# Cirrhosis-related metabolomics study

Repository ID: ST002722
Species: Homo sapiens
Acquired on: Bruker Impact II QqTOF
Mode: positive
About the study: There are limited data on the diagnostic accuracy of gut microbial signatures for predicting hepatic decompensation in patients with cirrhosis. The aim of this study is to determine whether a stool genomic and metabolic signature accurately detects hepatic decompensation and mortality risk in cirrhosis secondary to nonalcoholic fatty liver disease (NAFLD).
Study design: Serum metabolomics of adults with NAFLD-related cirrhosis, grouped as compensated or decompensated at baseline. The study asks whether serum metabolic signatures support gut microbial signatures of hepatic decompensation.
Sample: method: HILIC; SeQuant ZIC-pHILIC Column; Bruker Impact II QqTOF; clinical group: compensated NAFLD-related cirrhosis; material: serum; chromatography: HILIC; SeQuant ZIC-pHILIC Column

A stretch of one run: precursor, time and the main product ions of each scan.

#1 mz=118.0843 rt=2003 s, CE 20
m/z,intensidade [%]
70.066,21
72.081,100

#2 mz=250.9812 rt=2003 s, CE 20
m/z,intensidade [%]
196.966,64
223.976,100
241.987,84

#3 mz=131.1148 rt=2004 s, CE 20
m/z,intensidade [%]
86.097,100

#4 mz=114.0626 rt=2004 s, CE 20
m/z,intensidade [%]
70.065,100
114.065,98

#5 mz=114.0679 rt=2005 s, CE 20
m/z,intensidade [%]
70.065,100
114.067,76

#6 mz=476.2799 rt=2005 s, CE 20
m/z,intensidade [%]
473.955,100

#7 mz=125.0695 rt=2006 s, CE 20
m/z,intensidade [%]
84.045,100
125.072,90

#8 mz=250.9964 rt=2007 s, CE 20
m/z,intensidade [%]
196.965,43
223.977,100
241.988,92

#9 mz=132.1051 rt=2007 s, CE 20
m/z,intensidade [%]
86.097,100
89.071,29

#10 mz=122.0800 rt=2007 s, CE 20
m/z,intensidade [%]
122.097,100

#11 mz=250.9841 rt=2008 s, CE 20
m/z,intensidade [%]
196.966,67
223.975,100
241.987,69
250.986,81

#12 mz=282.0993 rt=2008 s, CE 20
m/z,intensidade [%]
73.028,100
282.099,98

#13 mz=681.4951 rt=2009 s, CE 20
m/z,intensidade [%]
607.389,24
608.395,11
663.454,100
664.456,50
665.463,12

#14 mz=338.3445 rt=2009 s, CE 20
m/z,intensidade [%]
90.055,63
338.341,100

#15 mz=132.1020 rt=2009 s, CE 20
m/z,intensidade [%]
86.096,100

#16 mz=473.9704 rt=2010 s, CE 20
m/z,intensidade [%]
464.956,100

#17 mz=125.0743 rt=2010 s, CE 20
m/z,intensidade [%]
125.072,100

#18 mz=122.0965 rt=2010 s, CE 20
m/z,intensidade [%]
122.096,100

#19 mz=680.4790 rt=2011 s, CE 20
m/z,intensidade [%]
607.391,21
663.452,100
664.458,48
665.467,9

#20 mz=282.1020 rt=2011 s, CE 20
m/z,intensidade [%]
73.028,99
115.039,59
282.100,100

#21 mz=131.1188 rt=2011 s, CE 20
m/z,intensidade [%]
86.096,100
131.119,21

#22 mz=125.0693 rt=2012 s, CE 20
m/z,intensidade [%]
125.071,100

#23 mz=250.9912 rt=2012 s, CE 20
m/z,intensidade [%]
196.966,51
223.976,100
241.987,70
250.987,50

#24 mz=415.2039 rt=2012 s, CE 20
m/z,intensidade [%]
119.086,100

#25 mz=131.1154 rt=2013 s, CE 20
m/z,intensidade [%]
86.097,100
131.118,32

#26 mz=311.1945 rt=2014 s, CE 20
m/z,intensidade [%]
91.054,100
149.024,28

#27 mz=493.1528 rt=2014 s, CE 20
m/z,intensidade [%]
109.076,100

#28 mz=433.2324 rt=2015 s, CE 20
m/z,intensidade [%]
119.086,100
135.081,37
281.137,11
415.209,35
416.211,11

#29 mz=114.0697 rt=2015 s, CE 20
m/z,intensidade [%]
70.065,100
114.067,96

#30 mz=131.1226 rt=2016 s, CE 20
m/z,intensidade [%]
86.096,100
89.070,25

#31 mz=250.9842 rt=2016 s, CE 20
m/z,intensidade [%]
196.966,54
223.976,100
241.986,71
250.987,42

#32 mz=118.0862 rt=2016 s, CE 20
m/z,intensidade [%]
72.081,100

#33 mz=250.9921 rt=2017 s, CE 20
m/z,intensidade [%]
196.966,80
223.976,99
241.987,100

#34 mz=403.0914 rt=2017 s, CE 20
m/z,intensidade [%]
403.091,100

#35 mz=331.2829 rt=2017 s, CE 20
m/z,intensidade [%]
91.054,100
149.024,29

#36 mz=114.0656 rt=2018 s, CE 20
m/z,intensidade [%]
70.065,100
114.067,76

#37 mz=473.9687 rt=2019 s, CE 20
m/z,intensidade [%]
464.955,100

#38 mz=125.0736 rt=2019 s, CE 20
m/z,intensidade [%]
125.071,100

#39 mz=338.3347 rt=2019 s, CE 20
m/z,intensidade [%]
90.054,100

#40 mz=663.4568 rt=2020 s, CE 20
m/z,intensidade [%]
663.452,100

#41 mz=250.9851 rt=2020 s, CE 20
m/z,intensidade [%]
196.965,61
223.976,100
241.989,72
250.986,59

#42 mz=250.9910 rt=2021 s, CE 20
m/z,intensidade [%]
196.964,61
223.977,100
241.987,82

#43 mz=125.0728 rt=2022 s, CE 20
m/z,intensidade [%]
125.072,100

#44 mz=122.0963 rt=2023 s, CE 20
m/z,intensidade [%]
122.096,100

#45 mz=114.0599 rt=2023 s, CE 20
m/z,intensidade [%]
70.065,100

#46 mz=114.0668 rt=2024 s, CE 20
m/z,intensidade [%]
70.065,63
114.067,100

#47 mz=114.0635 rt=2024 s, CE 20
m/z,intensidade [%]
70.066,68
114.066,100

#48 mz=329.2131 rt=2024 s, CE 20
m/z,intensidade [%]
91.054,100

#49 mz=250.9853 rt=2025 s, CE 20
m/z,intensidade [%]
196.965,64
223.975,97
241.987,100
250.986,65

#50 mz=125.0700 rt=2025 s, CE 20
m/z,intensidade [%]
125.071,100

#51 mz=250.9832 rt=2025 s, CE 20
m/z,intensidade [%]
196.965,76
223.976,100
241.987,75
250.987,53

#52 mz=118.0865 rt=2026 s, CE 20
m/z,intensidade [%]
72.081,100

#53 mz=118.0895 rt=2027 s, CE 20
m/z,intensidade [%]
72.081,100

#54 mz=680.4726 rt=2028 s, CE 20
m/z,intensidade [%]
607.392,20
663.454,100
664.459,40
665.461,13

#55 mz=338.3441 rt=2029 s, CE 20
m/z,intensidade [%]
90.056,100
338.343,87

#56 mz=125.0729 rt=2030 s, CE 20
m/z,intensidade [%]
125.073,100

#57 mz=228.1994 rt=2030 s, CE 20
m/z,intensidade [%]
95.086,100

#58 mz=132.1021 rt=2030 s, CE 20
m/z,intensidade [%]
86.097,100

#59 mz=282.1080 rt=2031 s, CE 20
m/z,intensidade [%]
73.028,100

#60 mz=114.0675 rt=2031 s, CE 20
m/z,intensidade [%]
70.065,100
114.066,71
